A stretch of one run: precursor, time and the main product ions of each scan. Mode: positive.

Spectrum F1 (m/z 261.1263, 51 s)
          MZ    Abundance
-------------------------
    119.0822          815
    171.0897         1208
    191.0571          936
    193.0607          936
    193.1256         1027
    201.1321          815
    215.0608          815
    225.1416          725
    237.9391          725
    261.1295        10000

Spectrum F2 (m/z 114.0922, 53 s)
          MZ    Abundance
-------------------------
     90.9548          675
     96.0813          338
    114.0904        10000

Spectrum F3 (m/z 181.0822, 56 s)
          MZ    Abundance
-------------------------
    109.0674          635
    116.9256          799
    139.9603          533
    139.9842          635
    146.0549          779
    157.9735          594
    159.9707          656
    165.0869          512
    175.0210          738
    181.0830        10000

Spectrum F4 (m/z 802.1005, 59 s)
          MZ    Abundance
-------------------------
    181.0540         1090
    181.0817        10000
    182.0905         1526
    183.0971         4766
    205.0789         1184
    405.0694          966
    563.4190         1215
    623.4653         1028
    628.5593         1028
    746.1555         1184

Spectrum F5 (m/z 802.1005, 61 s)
          MZ    Abundance
-------------------------
    181.0833        10000
    182.0887         1655
    183.0966         1448
    269.0356         1000
    357.1954         1138
    438.5318         1069
    449.4658         1138
    534.9702         1035
    621.1152         1035
    644.0165         3447

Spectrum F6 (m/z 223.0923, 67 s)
          MZ    Abundance
-------------------------
    114.0515          755
    147.0545          634
    168.1089          604
    181.1180          634
    187.0167         1057
    205.0843          815
    205.1558          876
    206.1527          725
    207.0951          665
    223.0942        10000

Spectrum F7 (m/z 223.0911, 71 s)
          MZ    Abundance
-------------------------
    112.0900          509
    117.0708          717
    159.9757          434
    201.0400          472
    207.0998          453
    213.9839          604
    214.9479          472
    216.9719          944
    217.0605          472
    223.0948        10000

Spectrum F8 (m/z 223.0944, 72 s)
          MZ    Abundance
-------------------------
     99.0162          793
     99.0965          769
    127.0378          649
    162.9882         1178
    171.0432          601
    176.9741          529
    189.1259          793
    193.0626          769
    209.9535          817
    223.0958        10000

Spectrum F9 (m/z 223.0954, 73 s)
          MZ    Abundance
-------------------------
    113.0245          377
    147.0437          400
    150.0544          518
    168.0674          847
    170.9797          424
    197.0478          518
    199.9958          494
    217.9779          541
    223.0931        10000

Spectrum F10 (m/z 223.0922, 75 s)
          MZ    Abundance
-------------------------
    136.9222          668
    139.0351          617
    152.0220          720
    165.9946          565
    175.0219          643
    180.0987          771
    204.9453          720
    205.0843          720
    220.0130          720
    223.0944        10000

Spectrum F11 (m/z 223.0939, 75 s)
          MZ    Abundance
-------------------------
    107.0291          978
    187.9627          694
    188.0523          694
    198.9601          599
    216.9733          694
    216.9956          536
    217.0555         1041
    219.0120         1641
    223.0956        10000

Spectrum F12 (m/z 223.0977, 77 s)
          MZ    Abundance
-------------------------
    113.9618         6077
    123.0446        10000
    126.0266         7451
    168.9974         3920
    186.9929         4510
    198.9596         3920
    203.1383         3920
    205.0827         3726
    207.1374         3920
    221.0802         4705

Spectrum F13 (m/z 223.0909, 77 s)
          MZ    Abundance
-------------------------
    108.0432          588
    131.0053          523
    159.0352          828
    177.0030          436
    180.0119          654
    189.0593          523
    195.1232          697
    195.9748          479
    213.9819          610
    223.0948        10000

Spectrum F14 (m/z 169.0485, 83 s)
          MZ    Abundance
-------------------------
    107.0854          746
    123.0439          714
    125.0563          942
    126.0299          682
    126.1003          714
    146.9870         1006
    147.0433          876
    156.9572          649
    157.0509          714
    169.0516        10000

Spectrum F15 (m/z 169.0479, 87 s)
          MZ    Abundance
-------------------------
     97.0656         1038
    129.0393          660
    141.0563         3655
    141.1008          660
    142.0546          825
    142.9921          684
    143.9977          755
    144.9628          613
    157.0683          660
    169.0490        10000

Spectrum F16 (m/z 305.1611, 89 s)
          MZ    Abundance
-------------------------
    116.9837         4090
    123.0428         3485
    137.0623        10000
    163.0605         3485
    221.0314         3636
    229.0086         4244
    244.8834         3485
    265.0743         6819
    273.0890         3940
    273.1127         3485

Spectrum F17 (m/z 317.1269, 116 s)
          MZ    Abundance
-------------------------
    102.0914         2913
    185.0786         2343
    194.0601         3123
    197.0799         5708
    209.0811        10000
    227.0850         4055
    251.0899         4443
    268.0683         3213
    281.1020         5044
    317.1272         1682

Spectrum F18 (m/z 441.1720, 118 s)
          MZ    Abundance
-------------------------
    145.9764         1154
    206.0656          897
    259.0529         1122
    269.1345         1058
    273.0237          833
    279.1261         1058
    351.0476          930
    401.0876          930
    410.2287         1122
    441.1729        10000

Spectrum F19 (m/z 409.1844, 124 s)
          MZ    Abundance
-------------------------
    131.0486          639
    163.0288          685
    170.0765          845
    197.0585          867
    348.0879          731
    365.1446          708
    365.1794          594
    391.1839          822
    395.9421          639
    409.1852        10000

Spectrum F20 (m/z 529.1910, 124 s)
          MZ    Abundance
-------------------------
    246.0877          981
    283.1497         1074
    313.0946          828
    317.0822         1932
    344.1063          981
    345.0375          951
    404.7524          951
    425.1683         1013
    436.7670          889
    529.1921        10000

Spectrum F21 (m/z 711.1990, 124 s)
          MZ    Abundance
-------------------------
    133.0517          433
    170.1170          447
    271.0299         1047
    321.1014          475
    409.1862          740
    441.1008          447
    441.1730        10000
    442.1738         3184
    517.0874          489
    540.0049          656

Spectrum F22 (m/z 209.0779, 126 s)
          MZ    Abundance
-------------------------
     97.0286          762
    151.1189          732
    191.0718          640
    209.0765        10000

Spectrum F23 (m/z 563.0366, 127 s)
          MZ    Abundance
-------------------------
    251.0973          706
    262.9477          684
    271.0385          752
    293.0162        10000
    293.1644          775
    293.2131          980
    294.0163         1002
    294.1105          820
    295.0145         1093
    297.1257          684

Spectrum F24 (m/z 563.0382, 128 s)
          MZ    Abundance
-------------------------
    127.0341          446
    156.0059          474
    167.0725          627
    271.0338         1504
    293.0148        10000
    294.0175         1866
    295.1024          738
    311.0268         1003
    441.5203          460
    533.2125          446

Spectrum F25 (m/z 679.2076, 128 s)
          MZ    Abundance
-------------------------
     81.0336         1150
    271.0247          657
    279.1338          493
    403.0696          511
    406.0891          767
    407.1768          876
    409.1825        10000
    410.1850         2427
    411.1972          858
    451.1041          584

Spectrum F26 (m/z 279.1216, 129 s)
          MZ    Abundance
-------------------------
     90.9475          709
    121.0959          810
    137.0595          481
    156.0114          684
    190.0233          506
    219.1001         1114
    235.0603          582
    242.0573          684
    257.0684          532
    279.1223        10000

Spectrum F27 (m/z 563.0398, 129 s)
          MZ    Abundance
-------------------------
    271.0322          597
    291.0505          548
    293.0154        10000
    294.0190         1081
    295.0095         1436
    295.1083          565
    311.0250          806
    363.0088         1000
    411.6559          532
    415.6822          742

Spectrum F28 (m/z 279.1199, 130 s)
          MZ    Abundance
-------------------------
     87.0438          916
    139.0357          916
    150.0369          847
    171.0088         1220
    182.0707          949
    210.9436          949
    237.1143          881
    245.1087          847
    250.0311         1187
    279.1194        10000

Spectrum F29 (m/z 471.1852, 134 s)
          MZ    Abundance
-------------------------
    200.0630          263
    201.0386          294
    205.0586          247
    214.0061          263
    232.0711         1183
    252.0837          379
    277.1147          526
    297.8077          294
    469.1646         2629
    471.1824        10000

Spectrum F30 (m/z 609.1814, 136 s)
          MZ    Abundance
-------------------------
    179.1111          845
    205.0612          901
    266.0927          930
    327.2062          873
    383.1124          873
    395.0702          986
    561.1799          845
    589.1144         1014
    606.7454          901
    609.1818        10000

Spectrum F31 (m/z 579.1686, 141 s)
          MZ    Abundance
-------------------------
    131.0487          845
    170.1038          986
    281.1336         1493
    294.1064          873
    311.1468          873
    315.0462          901
    344.0820          958
    379.1051         1042
    508.1491          873
    579.1727        10000

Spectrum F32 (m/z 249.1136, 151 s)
          MZ    Abundance
-------------------------
    141.1024          789
    145.0155          874
    158.9916          640
    167.0724          810
    173.0640          831
    183.0725          682
    186.0681         1088
    187.0747          959
    193.0671          789
    249.1156        10000

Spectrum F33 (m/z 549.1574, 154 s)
          MZ    Abundance
-------------------------
    181.0468         1689
    206.0502         1418
    207.0589         1182
    291.1213         1284
    294.0676         1284
    371.0859         1655
    452.6588         1216
    459.6839         1182
    546.2032         1520
    549.1604        10000

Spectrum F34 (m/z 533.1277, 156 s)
          MZ    Abundance
-------------------------
    151.0421          504
    181.0493          703
    203.0484          558
    213.0908          468
    244.0438          522
    249.1068          919
    268.1531          558
    335.0672          811
    485.2618          667
    533.1288        10000

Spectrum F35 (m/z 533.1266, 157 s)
          MZ    Abundance
-------------------------
    171.0049          945
    181.0509          761
    283.0473          787
    289.0206          814
    304.1309          787
    325.0996          866
    339.1250          892
    365.0790          814
    439.0898          814
    533.1278        10000

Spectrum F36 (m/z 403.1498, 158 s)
          MZ    Abundance
-------------------------
    113.0705        10000
    115.9723          983
    151.0369          916
    153.0872          916
    156.0853          949
    177.0086          949
    187.0262         1288
    204.0750         1220
    217.0583          983
    283.0489          881

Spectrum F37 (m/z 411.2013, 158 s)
          MZ    Abundance
-------------------------
     95.0872         1051
    155.0701          814
    173.9724          847
    240.1026          949
    261.0902          847
    297.0687         1051
    343.1301          847
    363.0990          847
    409.2251         1526
    411.2014        10000

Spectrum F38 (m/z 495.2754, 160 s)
          MZ    Abundance
-------------------------
    181.0553          630
    279.1438          457
    305.6742          395
    318.1375          407
    396.9793          407
    464.1336          370
    486.2137          395
    493.2220          568
    493.2627          531
    495.2750        10000

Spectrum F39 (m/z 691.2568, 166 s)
          MZ    Abundance
-------------------------
    158.9982          997
    229.0995          912
    230.0807         1111
    374.0969          826
    415.0866          854
    545.1984         1510
    561.1611          969
    586.6921          912
    631.2842         1140
    691.2602        10000

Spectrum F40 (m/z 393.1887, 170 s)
          MZ    Abundance
-------------------------
    169.9812          439
    220.1313          452
    227.0606          399
    267.0307          425
    276.1367          465
    319.0484          425
    335.1869          518
    391.1944          479
    391.2269         2460
    393.1850        10000

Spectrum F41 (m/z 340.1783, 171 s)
          MZ    Abundance
-------------------------
     80.0495          535
     85.0658          570
    140.0433          622
    153.0607          656
    178.0191          605
    181.1144          777
    209.0476          847
    285.0559          570
    330.6926          916
    340.1761        10000

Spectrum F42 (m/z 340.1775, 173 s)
          MZ    Abundance
-------------------------
    125.0934          714
    150.0111          742
    208.0828          687
    230.0093          879
    245.1587         1016
    248.0947          851
    251.0868          824
    310.1818          797
    323.1913          714
    340.1765        10000

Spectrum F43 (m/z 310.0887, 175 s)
          MZ    Abundance
-------------------------
    137.0606         4236
    202.0482         3765
    208.0819         4707
    226.9926         4001
    248.0751         4118
    263.0767         6235
    291.1571         8351
    293.0773         5293
    308.1562        10000
    310.0914         5410

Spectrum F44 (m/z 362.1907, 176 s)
          MZ    Abundance
-------------------------
    167.0326          426
    185.1300          593
    195.0747          574
    201.0961          426
    221.1530          611
    295.0625          463
    327.1689          611
    359.6929          648
    360.1799          444
    362.1877        10000

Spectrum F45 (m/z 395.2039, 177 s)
          MZ    Abundance
-------------------------
    151.1080          151
    167.0710         1426
    212.0991          184
    221.1230          162
    239.1529          189
    333.0442          167
    370.1873          184
    392.6917          302
    393.1866         1242
    395.2049        10000

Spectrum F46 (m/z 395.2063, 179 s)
          MZ    Abundance
-------------------------
    151.0325          599
    165.0817          466
    168.0842          516
    205.1299          482
    307.0723          799
    308.6693          499
    393.1638         1065
    393.2018          616
    393.2429          649
    395.2037        10000

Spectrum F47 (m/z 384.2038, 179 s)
          MZ    Abundance
-------------------------
     89.0614          964
    102.0259          394
    177.1166          352
    183.1570          352
    188.1066          394
    205.1290          342
    210.0763          373
    283.1990          342
    382.2156          632
    384.2038        10000

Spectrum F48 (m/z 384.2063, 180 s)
          MZ    Abundance
-------------------------
    107.0679          602
    137.0630          638
    205.1254          638
    232.1322          638
    268.1099          767
    270.0900          620
    312.1336          529
    377.0798          620
    382.1917         1313
    384.2041        10000

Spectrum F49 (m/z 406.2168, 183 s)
          MZ    Abundance
-------------------------
    124.0806          312
    133.0844          398
    166.0847          718
    188.1028          523
    232.1303          351
    341.0860          359
    395.2266          289
    403.7134          547
    404.2100          359
    406.2168        10000

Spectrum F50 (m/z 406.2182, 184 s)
          MZ    Abundance
-------------------------
     74.9323          530
    156.9890          530
    210.1128          994
    309.9605          480
    322.0727          546
    361.0805          480
    369.3521          530
    403.1966          546
    403.7071          762
    406.2151        10000

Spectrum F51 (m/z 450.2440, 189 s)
          MZ    Abundance
-------------------------
     97.0299          470
    121.0284          655
    166.0918          952
    210.1200          445
    393.2025          445
    439.2505          803
    447.7317         1594
    448.2391          692
    448.6791          470
    450.2451        10000

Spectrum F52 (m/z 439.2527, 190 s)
          MZ    Abundance
-------------------------
     89.0582         8271
    133.0856        10000
    144.0752         3813
    166.0910         4551
    177.1128         5449
    188.1042         3398
    210.1149         3589
    221.1382         1923
    232.1246         2244
    437.2432         3430

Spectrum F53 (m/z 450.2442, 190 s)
          MZ    Abundance
-------------------------
    133.0858          397
    180.0722          496
    188.1062          734
    401.6519          347
    438.7917          357
    439.2480          585
    447.2292          844
    447.7375         1002
    448.2470          963
    450.2444        10000

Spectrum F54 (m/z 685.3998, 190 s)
          MZ    Abundance
-------------------------
    179.1051          284
    353.3321          276
    366.1938          260
    375.1821          268
    464.5150          268
    490.1713          252
    609.0215          325
    660.3463          284
    676.2800          317
    685.3990        10000

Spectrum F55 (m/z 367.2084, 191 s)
          MZ    Abundance
-------------------------
    107.0474          850
    251.1262         4412
    252.1249          931
    283.1338         1178
    291.1565         1398
    293.1407         1205
    309.1744         1973
    349.2012         1398
    365.1990         3232
    367.2116        10000

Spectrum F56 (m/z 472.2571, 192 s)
          MZ    Abundance
-------------------------
    166.0878         1088
    189.0423          754
    195.1421          684
    243.0944          807
    254.1426          579
    330.9788          579
    357.0109          719
    469.2657         1790
    469.7502         2123
    472.2559        10000

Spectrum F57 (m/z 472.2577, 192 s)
          MZ    Abundance
-------------------------
     89.0615          598
    133.0875          822
    166.0881          527
    202.9982          339
    411.1723          339
    461.2613          527
    469.2566          893
    469.7517          527
    470.2765          464
    472.2568        10000

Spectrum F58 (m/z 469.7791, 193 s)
          MZ    Abundance
-------------------------
     89.0604         3334
    167.0095         2091
    168.0421         2223
    181.0588         1961
    184.0852         1961
    366.9586         1896
    461.2613         2876
    467.1168         2419
    467.2261         4447
    467.2644        10000

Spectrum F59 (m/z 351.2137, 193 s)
          MZ    Abundance
-------------------------
    133.0822          623
    191.1062          605
    197.9727          571
    229.0647          467
    235.0932          744
    252.0956          519
    299.9717          571
    302.0943          484
    349.1980         1038
    351.2159        10000

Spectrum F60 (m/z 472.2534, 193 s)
          MZ    Abundance
-------------------------
    155.1048          883
    177.1121         1738
    200.0836         1054
    260.0938          854
    261.1543          883
    301.1133          883
    327.0601         1054
    427.2198          912
    470.2682         1168
    472.2560        10000

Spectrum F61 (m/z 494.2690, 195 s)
          MZ    Abundance
-------------------------
     87.0464          302
     89.0603          563
    254.1479          377
    483.2813          505
    483.7789          470
    491.2599          899
    491.7648          945
    491.8003          348
    492.3318          319
    494.2697        10000

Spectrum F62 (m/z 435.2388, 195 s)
          MZ    Abundance
-------------------------
    102.0639          862
    113.0409          914
    176.0821          887
    232.1255          887
    287.1079          940
    353.1247          914
    424.2478         1149
    432.2271         1906
    433.2281          966
    435.2365        10000

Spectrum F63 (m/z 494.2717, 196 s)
          MZ    Abundance
-------------------------
     99.0476          786
    100.0469          586
    133.0843          709
    188.1032          678
    279.1475          601
    308.0878          586
    414.1573          616
    483.2738          755
    491.7691          940
    494.2666        10000

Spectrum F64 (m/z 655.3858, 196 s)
          MZ    Abundance
-------------------------
    181.0531          684
    189.0951          660
    195.0628          684
    219.0586          707
    346.0665          873
    409.0921          873
    411.0874         1038
    415.1588          707
    450.0720          684
    655.3877        10000

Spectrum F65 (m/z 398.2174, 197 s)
          MZ    Abundance
-------------------------
     93.0712          700
    137.0579          657
    189.0547          722
    228.1473          678
    266.9228          897
    314.0815          831
    344.1791          897
    346.1755          831
    379.1142         1006
    398.2192        10000

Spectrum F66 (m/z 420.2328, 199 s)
          MZ    Abundance
-------------------------
    125.0559         1060
    161.0835          861
    229.0026          960
    251.1043          894
    264.9925         1027
    305.1360         1060
    319.1110          960
    330.9675         1060
    417.7179          960
    420.2379        10000

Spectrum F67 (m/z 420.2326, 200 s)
          MZ    Abundance
-------------------------
     89.0614          829
    101.0573          800
    133.0825          829
    136.9924          800
    183.0977          800
    278.1025          829
    311.0754         1600
    314.2012          829
    324.9515          972
    420.2328        10000

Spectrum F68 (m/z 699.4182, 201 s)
          MZ    Abundance
-------------------------
    181.0490         1367
    189.0738          865
    292.1078          843
    293.0623          865
    382.3748          889
    644.0084          865
    688.8237          889
    697.2587         1458
    697.4167          934
    699.4150        10000

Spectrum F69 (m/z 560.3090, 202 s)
          MZ    Abundance
-------------------------
     89.0606          572
    133.0860          884
    143.1073          356
    151.0362          399
    282.9826          378
    375.1177          442
    387.6618          367
    423.2274          561
    557.3022          701
    560.3078        10000

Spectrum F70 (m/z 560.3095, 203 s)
          MZ    Abundance
-------------------------
     89.0599          850
    133.0888         1093
    262.1272          972
    350.1996          729
    377.0374          668
    388.2178          972
    483.1577          668
    557.8375         1417
    558.2435          769
    560.3087        10000

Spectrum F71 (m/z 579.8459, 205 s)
          MZ    Abundance
-------------------------
    166.0893         3587
    209.0819         3693
    225.0923         4673
    243.1487         4129
    301.1091         3479
    310.0258         3479
    571.3434         4020
    577.3366         3587
    578.2965         3370
    579.8439        10000

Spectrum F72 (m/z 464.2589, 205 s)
          MZ    Abundance
-------------------------
     81.0273          726
     85.0643          960
    140.0662          703
    215.1457          890
    251.1287         1100
    313.0915          750
    367.0276          750
    461.2506         1405
    461.7602         1147
    464.2568        10000

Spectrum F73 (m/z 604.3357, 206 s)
          MZ    Abundance
-------------------------
    125.0603          615
    177.1152         1196
    191.1295         1060
    337.2232          632
    582.0697          752
    593.3577          684
    593.8632          872
    601.8489         1179
    602.3540         1589
    604.3340        10000

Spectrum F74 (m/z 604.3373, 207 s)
          MZ    Abundance
-------------------------
     89.0590          562
    177.1130          714
    221.1318          623
    392.6749          577
    535.5986          593
    593.3437         1155
    593.8406          669
    601.3307          790
    601.8717         1033
    604.3366        10000

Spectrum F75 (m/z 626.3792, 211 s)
          MZ    Abundance
-------------------------
     87.0448          725
     89.0586         1307
    177.1147         1099
    212.9142         1110
    268.9428          692
    331.9515          703
    541.0046         1384
    622.0241          890
    623.0345        10000
    624.0314         3054

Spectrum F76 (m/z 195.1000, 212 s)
          MZ    Abundance
-------------------------
    107.0424          862
    134.9718          991
    136.0523          831
    137.0590          895
    157.0399          831
    157.0713          862
    168.0587          831
    174.0888          862
    175.0365         1086
    195.1012        10000

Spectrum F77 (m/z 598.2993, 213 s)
          MZ    Abundance
-------------------------
     86.0982          994
    184.0737        10000
    247.0296         1089
    299.0921         1154
    415.2313         1443
    421.0124         1089
    505.7973         1025
    595.3496         2981
    596.3331         3687
    598.3008         5674

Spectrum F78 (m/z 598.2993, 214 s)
          MZ    Abundance
-------------------------
    124.9975         1451
    184.0718        10000
    367.2070          968
    414.0402         1129
    567.5466         1049
    583.0218          995
    595.3321         2043
    596.3201         2930
    596.3621         1720
    598.2958         6372

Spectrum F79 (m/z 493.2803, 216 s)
          MZ    Abundance
-------------------------
     89.0603         1951
    137.0227          991
    199.1250         1826
    202.0962         1146
    332.9204         1115
    401.1133         1517
    490.2644         1425
    490.7740         1146
    491.2599         3096
    493.2780        10000

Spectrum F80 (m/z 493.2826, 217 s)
          MZ    Abundance
-------------------------
    168.0715          847
    218.0468          687
    308.1510          732
    349.1712          870
    376.9376         1053
    457.6502          801
    490.2777         1991
    490.7764         1053
    491.2665         2151
    493.2848        10000

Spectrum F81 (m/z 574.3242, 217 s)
          MZ    Abundance
-------------------------
     89.0583         1364
    133.0846         1818
    184.1175          837
    341.0889          957
    479.0739          981
    540.2358          837
    571.2128          981
    571.3042          885
    572.3091         1148
    574.3241        10000

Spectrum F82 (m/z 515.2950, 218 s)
          MZ    Abundance
-------------------------
    133.0863         2056
    177.1102         1085
    203.0694          762
    248.9651          786
    495.1589          854
    512.2806         1432
    512.7814         1432
    513.2202          993
    513.2883         3396
    515.2923        10000

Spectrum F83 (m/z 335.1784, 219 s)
          MZ    Abundance
-------------------------
    125.0950         5966
    151.0962         5644
    167.0636         5161
    195.0636         6453
    252.9799        10000
    268.1320         5161
    284.9753         5161
    333.1176         7906
    333.1674         8873
    333.2149         6292

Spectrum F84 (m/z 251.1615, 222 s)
          MZ    Abundance
-------------------------
    147.1191          382
    175.1535          344
    182.0801          394
    183.1183          369
    202.0891          445
    204.0302          344
    223.0365          331
    233.1638          369
    235.1127          394
    251.1585        10000

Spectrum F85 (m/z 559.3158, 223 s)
          MZ    Abundance
-------------------------
    133.0845         2295
    165.0912         2534
    247.0950         1541
    251.1598         1267
    259.0365         1404
    299.9807         1267
    522.3548         1576
    557.3062         2739
    557.6346         4211
    559.3181        10000

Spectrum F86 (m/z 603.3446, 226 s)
          MZ    Abundance
-------------------------
     87.0477         1704
    124.0840          997
    177.1092         1383
    301.8445         1029
    377.1850         1125
    552.4863         1029
    572.2877         1061
    601.3245         3794
    601.6848         1222
    603.3424        10000

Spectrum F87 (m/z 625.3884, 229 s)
          MZ    Abundance
-------------------------
    245.9358          320
    247.9319          278
    331.9554          311
    393.9664          228
    475.9921          248
    477.9910          372
    540.0035         1031
    622.0292        10000
    623.0294         2527

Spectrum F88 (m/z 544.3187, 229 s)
          MZ    Abundance
-------------------------
    102.0803         1364
    133.0817         1302
    171.1093         1576
    188.1013         1000
    212.0357         1030
    427.2645         1000
    499.2408         1030
    507.5040         1273
    541.3179         1243
    544.3127        10000

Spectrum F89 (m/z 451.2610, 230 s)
          MZ    Abundance
-------------------------
    135.0788          793
    173.0995          900
    234.1738          793
    262.9664          820
    279.1585          820
    335.1844          793
    393.2185         1296
    448.2720         1085
    449.2462         4578
    451.2660        10000

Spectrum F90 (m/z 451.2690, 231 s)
          MZ    Abundance
-------------------------
    137.0894          926
    197.0818          900
    210.1199          952
    351.2235          979
    411.3409         1270
    418.0516          926
    448.2407         1455
    448.7556         1190
    449.2617         3201
    451.2701        10000

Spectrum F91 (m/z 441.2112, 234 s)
          MZ    Abundance
-------------------------
     80.0536          927
    143.0054         1063
    165.0630          872
    181.1272          899
    253.1047         1063
    253.1497          927
    348.1094          954
    411.1617          954
    439.2277         1035
    441.2098        10000

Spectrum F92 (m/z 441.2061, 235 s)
          MZ    Abundance
-------------------------
    195.9820         1379
    203.0175         1310
    211.0979         1310
    268.1292         1483
    281.0996         1138
    312.0097         1069
    372.0128         1069
    376.9883         1104
    439.1968         1069
    441.2094        10000

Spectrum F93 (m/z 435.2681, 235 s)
          MZ    Abundance
-------------------------
    151.1047         3702
    202.0964         4444
    221.0752         7654
    277.0923         7160
    293.1036         3702
    335.1316         3827
    419.2769         5926
    431.0478         3827
    433.1803         6787
    433.2377        10000

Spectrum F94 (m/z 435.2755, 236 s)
          MZ    Abundance
-------------------------
     82.0624          922
    112.0766         1009
    184.0758          951
    319.1527         1038
    321.1972         1009
    351.1151          951
    383.1980         1066
    390.7345         1038
    433.2497         1643
    435.2695        10000

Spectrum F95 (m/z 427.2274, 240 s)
          MZ    Abundance
-------------------------
     81.0300          592
    115.0116          634
    209.1046          761
    211.0940          761
    221.0789          634
    283.1228          656
    313.9809          613
    373.1967          698
    379.0367          613
    427.2336        10000

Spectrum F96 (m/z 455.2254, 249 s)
          MZ    Abundance
-------------------------
     99.0796          840
    108.0883          553
    255.1176          615
    258.9688          594
    276.0294          615
    368.1629          697
    404.4128          656
    422.9986          635
    448.2082          594
    455.2201        10000

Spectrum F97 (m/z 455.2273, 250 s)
          MZ    Abundance
-------------------------
     89.0592          483
    105.0685          500
    170.0640          534
    199.1294          448
    225.1454          448
    328.1448          673
    409.1619          517
    414.9751          500
    452.2721          724
    455.2231        10000

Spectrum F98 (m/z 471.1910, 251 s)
          MZ    Abundance
-------------------------
    227.0608         1198
    245.0663         2225
    246.0729          905
    264.0773         1002
    283.0699          953
    283.0897         1223
    301.0974         4988
    319.0948          905
    468.2900         1125
    471.1906        10000

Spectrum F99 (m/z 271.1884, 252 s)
          MZ    Abundance
-------------------------
     81.0665          735
    152.9868         1054
    189.0059          927
    191.1451         1150
    213.9787          862
    228.9312          735
    231.0156          703
    239.9077          703
    247.1741          735
    271.1876        10000

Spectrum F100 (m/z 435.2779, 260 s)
          MZ    Abundance
-------------------------
    161.0152          966
    203.0868          804
    296.0200          782
    321.1723         1035
    370.1292          942
    398.2245          782
    417.2528         1218
    433.2121         1035
    433.2574         3586
    435.2719        10000

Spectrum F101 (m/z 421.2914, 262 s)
          MZ    Abundance
-------------------------
     84.0886          775
     97.0597          700
    286.9803          700
    322.1022          700
    356.1046          775
    362.2411          750
    401.2266          750
    419.2469         1875
    419.2762         1475
    421.2916        10000

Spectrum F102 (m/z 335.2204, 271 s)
          MZ    Abundance
-------------------------
    133.1076         1250
    172.1428          791
    206.0839         1122
    268.9424          740
    274.1393          740
    306.1411          816
    327.1028          740
    333.1674         1250
    333.2050         2373
    335.2180        10000

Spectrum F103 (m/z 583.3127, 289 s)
          MZ    Abundance
-------------------------
    133.0906          987
    210.1118         1040
    254.8174          960
    404.1965         1040
    409.2250         1067
    471.2745          987
    496.3170          906
    581.3165         1067
    581.3640         1840
    583.3099        10000

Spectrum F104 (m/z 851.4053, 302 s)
          MZ    Abundance
-------------------------
    135.0896          569
    243.0424          610
    437.1973        10000
    438.1935         2725
    439.1952         1687
    452.2370          569
    488.5825          549
    612.5209          610
    808.0171          671
    814.5649          671

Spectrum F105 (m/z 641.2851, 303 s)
          MZ    Abundance
-------------------------
    245.0691         1913
    245.1111         1046
    263.0792         2474
    351.8494         1071
    453.1800         2423
    454.1839         1122
    471.1852         1964
    504.1268          995
    639.3285         1148
    641.2890        10000

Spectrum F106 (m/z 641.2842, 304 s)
          MZ    Abundance
-------------------------
     80.0575         1287
    177.1167         1190
    203.0728         1190
    203.1363         1190
    221.1430         1158
    227.0584         2412
    227.1290         3247
    263.0755         1639
    453.1807         3826
    641.2841        10000

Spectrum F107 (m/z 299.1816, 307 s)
          MZ    Abundance
-------------------------
    121.1050          887
    149.1412          785
    159.0482          819
    201.1241         1058
    213.0746          819
    227.1275          922
    246.0970         1399
    247.0923         1160
    282.2005         1194
    299.1808        10000

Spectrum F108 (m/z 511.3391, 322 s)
          MZ    Abundance
-------------------------
    153.0932          936
    225.1002         1088
    327.9728         1027
    399.1233         1329
    415.2724         1027
    435.2164         1541
    444.1700          936
    463.1213         1481
    491.2898         1178
    511.3354        10000

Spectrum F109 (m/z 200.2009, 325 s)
          MZ    Abundance
-------------------------
     85.0735          625
    124.9972          982
    140.1428          595
    146.9939          595
    158.9965          923
    159.0740         1131
    162.0072          625
    188.0879          685
    189.1017          744
    200.1987        10000

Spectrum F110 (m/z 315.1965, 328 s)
          MZ    Abundance
-------------------------
    102.0538          464
    131.0853          464
    167.0870         1484
    187.1117         4973
    195.0594          538
    199.1133         1595
    213.1262         1763
    269.1923          909
    269.3268          760
    315.1986        10000

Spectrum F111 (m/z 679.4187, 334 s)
          MZ    Abundance
-------------------------
    177.1128         1038
    185.0733          861
    195.0038         1114
    386.1264          886
    470.2851          962
    473.2903          886
    524.2299          911
    658.0461          836
    677.3070         1190
    679.4236        10000

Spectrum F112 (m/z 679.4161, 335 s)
          MZ    Abundance
-------------------------
    285.1024          621
    421.3680          849
    467.2342          642
    491.3123         1014
    523.9913          600
    616.4417          828
    677.0583          911
    677.3678          952
    677.4114         1284
    679.4119        10000

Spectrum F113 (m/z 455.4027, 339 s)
          MZ    Abundance
-------------------------
    174.1226          989
    282.2787         1368
    297.2317         1221
    360.1730         1558
    428.1466         1305
    430.1968         1558
    453.2823         1516
    453.3240         1348
    453.3851         1348
    455.3975        10000

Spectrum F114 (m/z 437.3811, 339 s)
          MZ    Abundance
-------------------------
    139.0851         1616
    157.0932         1750
    201.1380         1044
    209.1961         1077
    345.0292          977
    380.9380         1111
    393.1691         1044
    435.3217         2122
    435.3825         1549
    437.3871        10000

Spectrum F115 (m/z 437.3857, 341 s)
          MZ    Abundance
-------------------------
    157.0957          854
    172.9534          786
    251.0805          716
    255.1053          762
    392.3867         1108
    419.1522          762
    435.2797         1593
    435.3215         1039
    435.3769          739
    437.3861        10000

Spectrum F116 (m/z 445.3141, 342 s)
          MZ    Abundance
-------------------------
    181.1354          928
    201.1380          876
    285.1169          953
    343.3018          876
    353.2935          902
    382.1858          850
    419.1774         4485
    442.1952         1675
    443.2998          876
    445.3168        10000

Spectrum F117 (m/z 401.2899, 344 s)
          MZ    Abundance
-------------------------
    115.9593          795
    133.1039          938
    282.2784         4658
    283.2869         2130
    338.6804          909
    377.9826          909
    391.2514          966
    392.8988          938
    399.3111         2273
    401.2905        10000

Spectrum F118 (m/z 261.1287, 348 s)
          MZ    Abundance
-------------------------
    105.0728          644
    107.0790          644
    133.0675          576
    156.0018          542
    187.1493          542
    190.0090          779
    203.0226          610
    208.1015          542
    261.1302        10000
